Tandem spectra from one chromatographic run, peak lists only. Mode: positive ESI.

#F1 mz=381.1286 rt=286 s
{"ms2": [[84.042,22],[110.071,55],[116.070,21],[169.106,18],[190.148,17],[192.134,16],[196.078,16],[247.110,17],[258.141,16],[280.145,34],[281.080,16],[337.156,20],[379.123,19],[381.130,100]]}

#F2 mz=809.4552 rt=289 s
{"ms2": [[129.108,17],[155.084,21],[229.153,63],[244.127,100],[245.122,29],[293.182,17],[307.081,19],[326.207,18],[344.178,17],[548.322,48],[549.325,18],[662.391,22],[791.446,29],[792.449,21]]}

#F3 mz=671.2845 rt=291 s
{"ms2": [[116.071,20],[215.136,18],[229.153,37],[230.119,17],[250.095,18],[252.075,72],[253.074,20],[268.111,33],[278.092,98],[280.138,18],[296.103,100],[297.101,19],[425.120,33],[443.137,22]]}

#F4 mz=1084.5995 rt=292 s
{"ms2": [[227.100,30],[229.120,26],[309.195,14],[344.181,100],[345.184,16],[365.220,19],[455.263,14],[472.239,17],[555.315,14],[583.323,26],[638.347,15],[926.495,28],[927.484,19],[1032.605,20]]}

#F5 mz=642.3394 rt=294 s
{"ms2": [[116.072,46],[183.149,56],[215.136,36],[227.123,36],[229.152,55],[230.113,47],[255.111,74],[256.120,31],[280.141,63],[283.109,100],[284.112,31],[310.168,31],[380.154,46],[514.162,29]]}

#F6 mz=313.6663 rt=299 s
{"ms2": [[105.033,13],[116.070,40],[146.036,13],[163.064,19],[188.046,61],[190.054,11],[205.072,26],[206.052,15],[213.064,10],[217.069,17],[231.118,18],[273.134,100],[274.139,18],[301.132,20]]}

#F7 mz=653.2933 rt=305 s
{"ms2": [[120.076,10],[183.144,9],[187.113,9],[217.118,32],[227.104,13],[244.129,10],[245.116,9],[296.099,35],[303.183,11],[324.098,100],[325.100,14],[437.182,10],[438.189,11],[440.243,9]]}

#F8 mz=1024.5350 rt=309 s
{"ms2": [[116.073,25],[245.115,100],[295.168,63],[314.187,37],[356.155,43],[373.162,35],[392.215,79],[511.290,44],[539.283,99],[583.322,55],[584.333,36],[652.366,54],[653.380,49],[810.368,29]]}

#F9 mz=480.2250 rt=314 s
{"ms2": [[110.068,7],[120.085,5],[156.080,7],[167.058,8],[187.106,6],[195.055,9],[213.064,13],[238.097,8],[248.118,5],[266.128,100],[267.134,31],[294.128,21],[295.128,7],[341.187,6]]}

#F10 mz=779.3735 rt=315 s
{"ms2": [[185.074,4],[209.095,5],[226.116,17],[227.124,8],[230.115,6],[280.143,69],[281.145,13],[308.139,100],[309.141,31],[310.148,5],[355.162,8],[472.239,18],[473.245,7],[779.375,6]]}

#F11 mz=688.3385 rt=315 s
{"ms2": [[116.072,18],[183.146,55],[184.150,22],[211.143,27],[212.151,11],[229.154,20],[230.123,10],[326.204,35],[335.148,100],[336.150,11],[363.146,49],[364.144,11],[460.194,20],[461.201,21]]}

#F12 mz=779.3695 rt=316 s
{"ms2": [[129.104,4],[158.052,5],[226.119,12],[241.085,6],[280.143,83],[281.145,18],[282.153,5],[308.138,100],[309.140,24],[310.144,8],[355.164,5],[375.186,4],[472.239,15],[473.241,5]]}

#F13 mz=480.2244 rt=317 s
{"ms2": [[101.077,13],[136.075,16],[185.069,13],[187.109,15],[213.064,15],[213.108,12],[231.120,14],[252.072,13],[266.082,26],[266.128,100],[267.083,18],[267.132,16],[292.145,13],[294.115,13]]}

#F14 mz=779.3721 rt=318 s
{"ms2": [[173.132,16],[215.141,17],[226.118,16],[229.155,24],[230.116,33],[280.144,91],[308.139,100],[309.135,29],[355.158,15],[455.226,16],[472.234,19],[591.158,14],[627.702,14],[768.831,14]]}

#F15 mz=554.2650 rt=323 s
{"ms2": [[102.057,16],[123.112,15],[129.101,23],[183.148,16],[212.078,16],[213.070,23],[244.068,14],[278.079,17],[296.102,80],[297.095,19],[308.148,14],[324.095,100],[338.234,15],[361.205,17]]}

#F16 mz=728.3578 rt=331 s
{"ms2": [[116.070,11],[183.147,45],[211.145,61],[212.143,13],[230.114,10],[307.086,8],[326.204,22],[327.217,9],[374.160,100],[375.163,19],[376.164,13],[402.154,42],[403.162,15],[499.212,16]]}

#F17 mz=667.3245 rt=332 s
{"ms2": [[116.070,4],[195.054,7],[196.060,5],[264.112,97],[265.116,19],[292.107,100],[293.113,17],[294.116,4],[622.029,16]]}

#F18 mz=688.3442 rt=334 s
{"ms2": [[116.072,11],[183.149,71],[184.152,9],[211.144,57],[212.148,9],[229.152,10],[250.062,15],[268.072,29],[326.207,24],[335.151,100],[336.153,16],[363.144,59],[364.147,18],[460.196,12]]}

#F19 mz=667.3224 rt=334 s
{"ms2": [[167.059,6],[185.070,7],[195.055,5],[264.112,95],[265.117,16],[292.107,100],[293.113,25],[622.035,7]]}

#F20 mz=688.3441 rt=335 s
{"ms2": [[116.070,18],[183.149,100],[184.152,15],[211.143,69],[212.148,10],[250.058,15],[268.071,31],[326.204,24],[327.207,9],[335.149,94],[336.154,25],[363.143,57],[364.147,15],[460.197,17]]}

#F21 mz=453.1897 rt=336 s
{"ms2": [[84.053,16],[91.054,16],[95.060,14],[110.069,33],[120.078,14],[120.107,14],[129.103,14],[143.124,15],[188.040,14],[212.097,23],[319.107,16],[359.243,16],[442.297,14],[453.187,100]]}

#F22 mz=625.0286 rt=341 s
{"ms2": [[393.966,5],[455.988,5],[475.992,5],[477.987,7],[540.005,17],[541.009,5],[558.015,6],[622.028,100],[623.031,38]]}

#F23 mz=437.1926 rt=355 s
{"ms2": [[86.095,1],[162.030,1],[169.009,1],[184.105,1],[185.107,1],[198.075,1],[234.250,1],[243.082,2],[254.982,1],[303.120,10],[321.124,1],[360.848,1],[416.170,2],[437.191,100]]}

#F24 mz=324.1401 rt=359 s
{"ms2": [[140.049,11],[167.060,100],[168.064,8],[185.071,93],[186.074,7],[194.073,7],[195.055,13],[212.081,14],[213.067,37],[214.071,5],[224.080,7],[262.133,8],[280.142,60],[281.142,6]]}

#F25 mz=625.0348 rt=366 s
{"ms2": [[331.955,5],[393.969,4],[415.973,4],[475.994,4],[477.989,8],[540.004,16],[558.017,5],[622.028,100],[623.032,38]]}

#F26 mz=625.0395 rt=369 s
{"ms2": [[393.970,4],[475.990,4],[477.990,6],[540.005,18],[541.003,4],[558.016,7],[622.029,100],[623.031,40]]}

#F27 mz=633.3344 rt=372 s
{"ms2": [[183.148,35],[185.073,16],[211.144,15],[222.106,13],[229.157,17],[264.131,12],[280.144,100],[281.144,27],[299.966,12],[308.137,78],[309.140,28],[326.207,12],[415.656,12],[518.263,16]]}

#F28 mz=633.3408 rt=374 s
{"ms2": [[101.069,8],[183.150,20],[211.145,12],[213.064,7],[229.152,7],[280.143,100],[281.147,20],[308.138,77],[309.141,19],[310.155,9],[313.205,9],[326.204,13],[347.153,10],[406.198,7]]}

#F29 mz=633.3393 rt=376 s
{"ms2": [[57.919,16],[183.160,21],[195.110,25],[230.119,16],[265.033,18],[280.142,100],[281.154,27],[308.138,45],[309.147,24],[326.217,18],[327.204,27],[341.011,18],[432.702,16],[484.184,17]]}

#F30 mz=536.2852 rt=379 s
{"ms2": [[104.056,7],[157.104,8],[195.053,15],[212.083,17],[229.153,31],[280.144,100],[281.146,26],[282.150,9],[286.835,7],[308.139,31],[309.141,14],[372.146,8],[476.191,7],[533.230,7]]}

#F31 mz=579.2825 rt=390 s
{"ms2": [[86.097,13],[102.097,11],[109.101,11],[201.123,10],[230.993,15],[239.231,12],[249.016,14],[335.654,11],[353.265,100],[354.270,24],[354.652,9],[355.271,12],[395.270,10],[579.278,13]]}

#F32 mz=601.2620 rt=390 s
{"ms2": [[84.077,8],[101.075,8],[130.107,11],[133.058,8],[197.137,8],[270.978,12],[271.037,8],[282.158,8],[282.228,11],[312.112,8],[392.751,8],[475.896,9],[557.993,9],[601.259,100]]}

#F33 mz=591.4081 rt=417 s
{"ms2": [[84.080,5],[125.018,9],[179.070,4],[184.880,4],[201.995,5],[212.113,4],[267.103,4],[318.174,4],[321.235,5],[365.140,5],[436.132,4],[510.504,4],[589.815,4],[591.403,100]]}

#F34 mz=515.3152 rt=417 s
{"ms2": [[133.057,6],[162.872,5],[167.074,6],[185.047,5],[194.029,5],[234.190,6],[237.030,6],[245.113,5],[249.109,5],[293.206,5],[305.177,5],[424.926,5],[437.279,5],[515.318,100]]}

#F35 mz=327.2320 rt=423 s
{"ms2": [[69.902,7],[93.070,10],[110.072,6],[111.043,6],[123.118,6],[128.990,7],[146.068,7],[149.023,7],[187.160,7],[190.177,6],[215.103,7],[268.107,6],[325.218,6],[327.228,100]]}

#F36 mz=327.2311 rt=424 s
{"ms2": [[77.037,12],[95.084,9],[106.065,10],[112.043,9],[120.067,8],[149.023,19],[173.101,8],[193.882,8],[206.129,8],[213.122,8],[236.110,8],[251.238,8],[253.145,8],[327.230,100]]}

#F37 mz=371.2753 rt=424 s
{"ms2": [[89.903,8],[147.115,10],[155.935,9],[170.055,9],[176.087,9],[182.080,8],[187.090,8],[232.920,10],[247.929,12],[272.174,9],[328.232,18],[354.144,9],[358.391,9],[371.275,100]]}

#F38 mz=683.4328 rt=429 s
{"ms2": [[133.067,5],[213.087,5],[213.108,4],[248.207,5],[269.231,4],[293.025,5],[310.208,5],[327.233,5],[344.108,5],[358.240,5],[385.175,6],[503.305,5],[670.932,5],[683.437,100]]}

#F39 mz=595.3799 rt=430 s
{"ms2": [[123.070,3],[127.042,4],[155.068,3],[314.206,4],[315.230,4],[317.126,4],[327.236,3],[381.666,3],[385.161,4],[419.226,3],[509.272,3],[511.299,3],[546.113,3],[595.381,100]]}

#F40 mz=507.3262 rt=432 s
{"ms2": [[105.068,3],[121.067,4],[142.112,3],[155.070,5],[155.087,4],[155.127,4],[170.097,4],[171.066,5],[200.874,3],[419.221,4],[421.217,7],[422.240,4],[499.133,3],[507.329,100]]}

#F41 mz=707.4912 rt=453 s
{"ms2": [[170.960,7],[221.132,7],[230.113,7],[296.195,7],[327.219,9],[332.196,8],[354.192,10],[378.179,7],[404.078,7],[407.301,7],[543.269,7],[625.075,8],[638.108,7],[707.493,100]]}

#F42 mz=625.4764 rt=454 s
{"ms2": [[327.228,10],[393.971,5],[475.994,8],[477.989,12],[540.003,13],[541.011,7],[558.016,5],[622.028,100],[623.030,49]]}

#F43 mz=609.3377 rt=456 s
{"ms2": [[134.135,7],[153.069,6],[174.044,6],[229.158,6],[244.877,7],[254.040,6],[315.221,6],[327.232,9],[327.280,9],[328.230,11],[434.946,6],[453.263,6],[607.337,6],[609.336,100]]}

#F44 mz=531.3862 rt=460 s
{"ms2": [[108.089,6],[109.100,4],[200.872,4],[229.183,4],[262.905,4],[267.781,4],[312.056,3],[333.005,4],[376.245,4],[383.062,4],[450.795,4],[469.112,4],[511.232,4],[531.389,100]]}

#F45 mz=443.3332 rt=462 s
{"ms2": [[94.032,4],[133.981,4],[179.927,3],[223.079,3],[245.138,3],[259.090,3],[261.087,3],[261.125,3],[278.079,3],[300.201,3],[325.248,3],[369.757,3],[393.192,3],[443.332,100]]}

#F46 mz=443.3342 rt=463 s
{"ms2": [[88.946,4],[107.081,3],[155.157,3],[165.989,3],[190.120,3],[211.142,3],[215.103,3],[311.140,3],[347.013,3],[347.283,3],[365.162,3],[387.224,4],[391.315,3],[443.332,100]]}

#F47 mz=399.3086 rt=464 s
{"ms2": [[109.102,10],[115.957,11],[128.954,8],[136.954,9],[140.963,8],[172.131,8],[175.115,8],[190.902,15],[223.168,9],[246.924,8],[321.242,8],[339.976,8],[340.178,8],[399.305,100]]}

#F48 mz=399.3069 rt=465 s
{"ms2": [[108.079,13],[115.968,14],[116.968,9],[118.970,11],[123.114,9],[173.802,10],[203.137,9],[233.090,10],[285.957,10],[320.946,9],[369.085,10],[397.261,10],[397.312,14],[399.306,100]]}

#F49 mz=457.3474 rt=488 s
{"ms2": [[125.058,5],[168.062,5],[174.017,5],[199.081,5],[211.147,5],[213.107,6],[261.122,5],[319.324,5],[343.225,5],[374.154,5],[391.208,6],[422.892,6],[455.368,5],[457.349,100]]}

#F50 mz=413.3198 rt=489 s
{"ms2": [[72.933,9],[107.087,9],[135.083,8],[165.058,10],[178.074,9],[217.104,9],[237.088,11],[258.796,10],[267.066,9],[345.248,9],[348.217,9],[354.211,9],[410.465,11],[413.324,100]]}

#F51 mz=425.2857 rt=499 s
{"ms2": [[115.958,7],[118.089,8],[149.068,11],[153.133,8],[184.892,8],[213.064,8],[233.002,9],[299.100,7],[345.105,10],[373.363,8],[385.212,10],[387.119,8],[412.025,8],[425.286,100]]}

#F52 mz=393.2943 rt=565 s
{"ms2": [[81.069,6],[107.050,7],[117.837,6],[121.030,10],[133.090,7],[149.023,100],[150.029,26],[158.956,6],[167.038,6],[281.171,7],[313.163,6],[345.241,6],[348.269,6],[393.296,18]]}

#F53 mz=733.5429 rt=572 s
{"ms2": [[123.118,13],[137.133,11],[184.076,14],[184.891,12],[190.913,14],[201.086,15],[271.165,12],[278.231,13],[313.279,12],[323.254,13],[327.219,12],[353.153,12],[388.324,12],[733.540,100]]}

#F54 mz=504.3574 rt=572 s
{"ms2": [[101.039,17],[111.083,19],[143.019,17],[233.114,16],[235.056,27],[243.107,17],[285.345,18],[291.114,51],[293.127,16],[347.174,100],[349.186,17],[387.220,19],[403.241,23],[459.309,19]]}

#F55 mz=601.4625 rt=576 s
{"ms2": [[118.976,4],[158.968,4],[190.908,4],[202.045,5],[219.180,5],[229.947,4],[277.112,4],[291.228,5],[325.201,4],[414.991,4],[564.875,4],[572.745,5],[598.636,4],[601.464,100]]}

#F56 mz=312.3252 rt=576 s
{"ms2": [[93.018,6],[116.106,16],[128.108,7],[150.064,6],[173.130,6],[177.056,8],[181.056,7],[188.146,8],[198.087,7],[199.123,6],[268.188,8],[283.197,7],[310.308,9],[312.322,100]]}

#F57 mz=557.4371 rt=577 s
{"ms2": [[148.973,3],[178.116,3],[184.878,3],[197.134,3],[211.035,3],[226.949,4],[230.116,4],[249.062,3],[284.819,3],[291.224,3],[301.224,4],[366.260,3],[391.220,3],[557.436,100]]}

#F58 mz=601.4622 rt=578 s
{"ms2": [[61.010,5],[153.094,5],[164.897,6],[167.987,5],[180.875,5],[183.106,5],[284.808,10],[299.158,6],[327.215,10],[373.197,5],[385.735,5],[435.402,6],[582.275,6],[601.462,100]]}

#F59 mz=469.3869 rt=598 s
{"ms2": [[140.077,13],[159.114,17],[164.910,12],[184.978,14],[208.180,11],[333.150,11],[341.092,11],[353.161,12],[403.404,12],[427.323,11],[434.781,11],[466.443,12],[467.324,12],[469.390,100]]}

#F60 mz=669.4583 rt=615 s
{"ms2": [[99.078,10],[150.108,8],[173.154,9],[275.150,9],[284.817,14],[285.819,10],[337.123,9],[361.279,10],[387.173,9],[583.398,10],[622.033,18],[623.050,11],[667.401,23],[669.460,100]]}

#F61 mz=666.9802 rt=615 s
{"ms2": [[107.969,46],[135.118,36],[140.077,39],[162.048,37],[196.863,37],[214.156,40],[226.904,36],[287.943,36],[330.040,41],[361.010,37],[546.368,37],[580.559,46],[611.493,36],[622.027,100]]}

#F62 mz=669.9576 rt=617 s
{"ms2": [[181.943,85],[190.899,77],[210.072,77],[237.070,74],[285.829,85],[294.211,82],[298.223,72],[339.192,75],[353.134,75],[387.201,75],[566.393,76],[580.310,92],[587.930,100],[622.027,91]]}

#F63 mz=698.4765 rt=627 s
{"ms2": [[117.089,12],[133.079,9],[138.902,10],[173.158,11],[190.905,15],[263.092,9],[316.005,10],[329.242,14],[349.186,11],[352.795,10],[429.285,11],[547.313,9],[695.796,10],[698.479,100]]}

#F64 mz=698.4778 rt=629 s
{"ms2": [[132.992,11],[181.946,10],[190.904,9],[211.038,9],[214.154,9],[291.228,12],[307.878,9],[359.227,9],[377.276,9],[415.368,10],[429.281,11],[543.242,10],[599.092,11],[698.486,100]]}

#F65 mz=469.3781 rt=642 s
{"ms2": [[151.008,15],[158.966,12],[162.918,11],[162.996,13],[178.996,13],[185.003,13],[190.063,11],[217.072,15],[270.057,14],[275.243,15],[287.179,17],[299.165,13],[466.534,12],[469.382,100]]}

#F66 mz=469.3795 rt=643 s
{"ms2": [[104.975,77],[115.055,67],[135.019,59],[146.913,61],[148.988,61],[177.054,63],[184.967,60],[250.193,59],[265.147,63],[287.169,100],[288.171,85],[301.135,65],[406.316,59],[411.227,62]]}

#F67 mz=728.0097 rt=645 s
{"ms2": [[115.125,19],[163.009,15],[166.120,17],[210.057,15],[223.932,16],[223.992,16],[233.127,18],[270.822,20],[475.970,17],[503.362,14],[611.244,15],[658.975,16],[725.203,16],[728.009,100]]}

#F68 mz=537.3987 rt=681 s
{"ms2": [[133.106,35],[162.998,39],[184.888,35],[222.907,35],[234.087,38],[262.809,47],[312.000,38],[327.229,61],[327.813,37],[383.128,33],[383.268,36],[426.802,35],[447.283,39],[535.329,100]]}

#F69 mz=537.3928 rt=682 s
{"ms2": [[158.964,9],[163.067,7],[176.058,9],[181.001,8],[223.899,9],[233.029,7],[254.034,7],[274.136,6],[294.211,6],[301.218,9],[366.037,7],[405.230,6],[535.328,20],[537.395,100]]}

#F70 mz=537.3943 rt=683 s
{"ms2": [[158.965,7],[174.015,7],[176.074,6],[242.844,6],[251.837,6],[267.089,6],[301.226,11],[312.327,8],[327.230,9],[371.047,7],[415.210,6],[471.782,6],[535.313,22],[537.395,100]]}

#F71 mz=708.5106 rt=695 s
{"ms2": [[90.980,20],[240.967,19],[439.203,27],[495.265,61],[496.279,48],[551.329,100],[552.325,45],[553.336,22],[553.969,22],[607.392,59],[608.394,47],[663.439,80],[664.456,68],[708.503,30]]}

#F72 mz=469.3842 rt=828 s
{"ms2": [[144.019,12],[204.915,12],[226.171,13],[230.886,15],[233.047,14],[234.007,12],[280.258,12],[304.202,12],[341.275,19],[372.181,13],[426.157,12],[467.259,15],[467.332,13],[469.383,100]]}

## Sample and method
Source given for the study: environmental samples
Instrument: maXis
Preparation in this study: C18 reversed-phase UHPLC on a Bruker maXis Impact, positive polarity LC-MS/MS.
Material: bacterial isolate
Setting: cave
Project: Cave Bacteria Metabolic Profiling
MassIVE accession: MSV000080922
